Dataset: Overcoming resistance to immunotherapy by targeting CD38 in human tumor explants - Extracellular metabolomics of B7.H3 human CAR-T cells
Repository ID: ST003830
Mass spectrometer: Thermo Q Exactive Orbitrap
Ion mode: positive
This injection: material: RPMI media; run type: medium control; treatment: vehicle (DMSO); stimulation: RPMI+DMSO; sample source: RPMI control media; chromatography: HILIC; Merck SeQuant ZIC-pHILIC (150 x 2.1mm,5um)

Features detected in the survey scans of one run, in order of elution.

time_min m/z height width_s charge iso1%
9.25 130.042 1.9e6 8 - -
9.25 147.088 1.8e6 17 - -
9.25 950.931 1.4e6 3 - -
9.25 130.061 1.4e6 15 - -
9.25 95.060 1.4e6 30 - -
9.25 331.111 1.0e6 9 - -
9.25 75.031 4.4e5 11 - -
9.25 70.065 3.9e5 7 - -
9.27 147.028 3.4e6 8 - -
9.27 315.128 7.3e5 16 - -
9.27 481.195 7.0e5 5 - -
9.27 212.100 5.4e5 10 - -
9.29 177.124 3.4e6 14 - -
9.29 130.091 2.7e6 6 - -
9.29 130.066 1.4e6 16 - -
9.31 112.039 1.2e6 14 - -
9.31 358.164 9.2e5 15 - -
9.31 225.054 4.7e5 17 - -
9.33 337.109 5.1e5 10 - -
9.33 91.736 4.4e5 15 - -
9.35 190.119 3.5e6 13 - -
9.35 147.096 1.5e6 13 - -
9.35 157.097 1.3e6 22 - -
9.35 269.062 9.8e5 13 - -
9.35 315.115 9.5e5 13 - -
9.35 85.052 8.0e5 14 - -
9.35 194.129 7.9e5 10 - -
9.35 112.076 7.8e5 11 - -
9.35 210.072 5.5e5 13 - -
9.37 147.086 2.0e6 15 - -
9.37 74.060 1.4e6 25 - -
9.37 317.095 1.4e6 9 - -
9.37 293.145 1.3e6 13 - -
9.37 111.044 7.5e5 20 - -
9.37 120.081 6.6e5 8 - -
9.37 127.087 6.5e5 9 - -
9.37 201.124 4.7e5 10 - -
9.37 180.113 4.2e5 8 - -
9.39 147.029 3.3e6 11 - -
9.39 130.011 3.0e6 11 - -
9.39 140.071 2.0e6 17 - -
9.39 173.092 1.2e6 16 - -
9.39 82.065 5.8e5 15 - -
9.39 193.097 4.1e5 23 - -
9.39 240.134 3.9e5 15 - -
9.41 295.114 3.0e6 13 1 14
9.41 110.060 1.4e6 13 - -
9.41 147.090 8.4e5 17 - -
9.41 169.097 6.7e5 9 - -
9.41 80.050 6.1e5 15 - -
9.41 103.087 5.8e5 9 - -
9.41 321.156 5.8e5 7 - -
9.43 290.085 1.7e6 9 - -
9.43 277.103 1.4e6 17 - -
9.43 259.093 1.3e6 13 - -
9.43 130.091 1.2e6 8 - -
9.43 133.055 9.8e5 6 - -
9.43 139.087 8.3e5 28 - -
9.43 232.082 7.4e5 15 - -
9.43 100.087 6.0e5 21 - -
9.43 211.108 5.7e5 22 - -
9.43 186.076 5.1e5 14 - -
9.44 74.024 1.5e6 11 - -
9.44 157.061 1.1e6 11 - -
9.44 139.098 5.9e5 6 - -
9.44 196.057 3.8e5 9 - -
9.46 88.039 2.2e6 10 - -
9.46 130.011 1.0e6 7 - -
9.46 261.145 6.6e5 10 - -
9.46 149.071 4.7e5 23 - -
9.48 134.058 1.2e6 9 - -
9.48 176.103 7.1e5 13 - -
9.48 287.084 4.7e5 7 - -
9.48 205.082 3.7e5 8 - -
9.50 152.071 4.0e5 84 - -
9.52 454.111 3.3e6 15 1 25
9.52 445.093 1.0e6 10 - -
9.52 298.040 5.1e5 7 - -
9.52 879.357 4.5e5 13 - -
9.52 199.072 4.4e5 12 - -
9.52 264.119 4.2e5 11 - -
9.54 177.025 1.6e6 15 - -
9.54 876.882 1.4e6 15 1 43
9.54 868.870 1.3e6 16 2 78
9.54 219.134 1.1e6 9 - -
9.54 951.043 5.7e5 39 - -
9.54 171.017 5.4e5 8 - -
9.54 219.996 4.9e5 10 - -
9.56 231.098 1.9e6 20 - -
9.56 186.088 1.1e6 28 - -
9.56 285.070 6.9e5 9 - -
9.56 89.071 5.5e5 75 - -
9.56 138.055 4.3e5 31 - -
9.56 288.119 4.2e5 15 - -
9.56 950.599 4.2e5 14 - -
9.56 342.103 3.7e5 13 - -
9.58 161.129 2.8e6 13 1 10
9.58 191.066 2.0e6 15 - -
9.58 238.119 1.1e6 22 - -
9.58 158.154 6.8e5 99 - -
9.58 218.114 3.8e5 13 - -
9.60 104.071 3.5e6 63 - -
9.60 249.096 1.6e6 10 - -
9.60 877.383 1.1e6 15 - -
9.60 110.060 1.0e6 44 - -
9.60 342.140 7.6e5 12 - -
9.60 167.082 7.0e5 63 - -
9.60 194.118 6.7e5 137 - -
9.60 189.087 4.9e5 25 - -
9.60 213.087 4.2e5 25 - -
9.60 307.104 3.8e5 8 - -
9.62 267.098 3.0e6 10 - -
9.62 120.045 1.7e6 10 - -
9.62 868.368 1.6e6 14 - -
9.62 274.103 1.3e6 20 - -
9.62 144.077 8.6e5 22 - -
9.62 181.109 7.0e5 15 - -
9.62 228.111 5.8e5 13 - -
9.62 245.077 5.8e5 14 - -
9.62 950.932 4.8e5 16 - -
9.62 209.104 4.0e5 14 - -
9.64 299.135 7.6e5 21 - -
9.64 166.098 5.9e5 51 - -
9.64 339.103 5.3e5 23 - -
9.64 204.111 5.0e5 14 - -
9.64 326.108 4.9e5 9 - -
9.64 289.080 4.7e5 12 - -
9.64 348.090 3.9e5 9 - -
9.66 148.097 8.6e5 13 - -
9.66 188.056 5.3e5 12 - -
9.66 227.103 4.0e5 27 - -
9.66 197.092 3.9e5 33 - -
9.67 126.055 1.8e6 31 - -
9.67 210.088 1.5e6 15 - -
9.67 124.087 1.4e6 130 - -
9.67 302.098 1.3e6 15 1 14
9.67 153.066 1.1e6 36 - -
9.67 268.093 8.4e5 12 - -
9.67 149.023 7.4e5 140 - -
9.67 391.174 7.1e5 9 - -
9.67 152.034 7.1e5 12 - -
9.67 156.084 6.0e5 10 - -
9.67 213.048 5.6e5 15 - -
9.67 145.050 5.3e5 15 - -
9.67 254.114 4.9e5 33 - -
9.67 206.114 4.7e5 21 - -
9.67 212.103 4.6e5 17 - -
9.69 118.079 1.4e6 15 - -
9.69 324.068 9.7e5 15 - -
9.69 157.074 8.9e5 20 - -
9.69 219.098 8.3e5 10 - -
9.69 912.598 7.3e5 22 - -
9.69 127.039 6.2e5 15 - -
9.69 317.146 6.2e5 15 - -
9.69 301.151 5.1e5 16 - -
9.69 72.081 4.9e5 20 - -
9.69 109.101 4.7e5 18 - -
9.69 97.029 4.3e5 18 - -
9.69 173.056 3.9e5 14 - -
9.71 150.014 1.0e6 10 - -
9.71 311.095 7.7e5 16 - -
9.71 106.046 5.0e5 6 - -
9.71 115.075 4.5e5 46 - -
9.71 112.112 3.8e5 69 - -
9.71 162.069 3.8e5 8 - -
9.73 156.070 7.0e5 17 - -
9.73 178.071 6.9e5 25 - -
9.73 217.082 5.2e5 21 - -
9.73 79.043 4.8e5 10 - -
9.73 139.050 4.1e5 9 - -
9.75 305.146 3.5e6 13 1 12
9.75 125.071 3.3e6 24 1 9
9.75 175.119 1.9e6 17 - -
9.75 365.106 1.5e6 24 - -
9.75 150.076 1.4e6 10 - -
9.75 146.165 1.2e6 12 - -
9.75 384.115 1.2e6 12 - -
9.75 194.085 1.0e6 59 - -
9.75 315.154 9.0e5 13 - -
9.75 156.072 4.7e5 7 - -
9.75 250.051 4.6e5 10 - -
9.75 343.190 4.4e5 14 - -
9.75 107.047 4.1e5 8 - -
9.77 110.057 2.5e6 10 - -
9.77 353.119 7.6e5 17 - -
9.77 205.118 6.2e5 26 - -
9.77 300.130 6.1e5 15 - -
9.77 184.027 5.8e5 9 - -
9.77 273.065 4.3e5 7 - -
9.79 235.129 2.4e6 12 - -
9.79 113.071 1.5e6 5 - -
9.79 216.063 8.9e5 9 - -
9.79 224.067 8.8e5 10 - -
9.79 252.108 4.2e5 15 - -
9.79 142.098 4.2e5 18 - -
9.81 136.064 3.3e6 5 - -
9.81 148.053 1.3e6 10 - -
9.81 243.074 7.2e5 8 - -
9.81 257.077 6.1e5 18 - -
9.81 119.090 4.5e5 102 - -
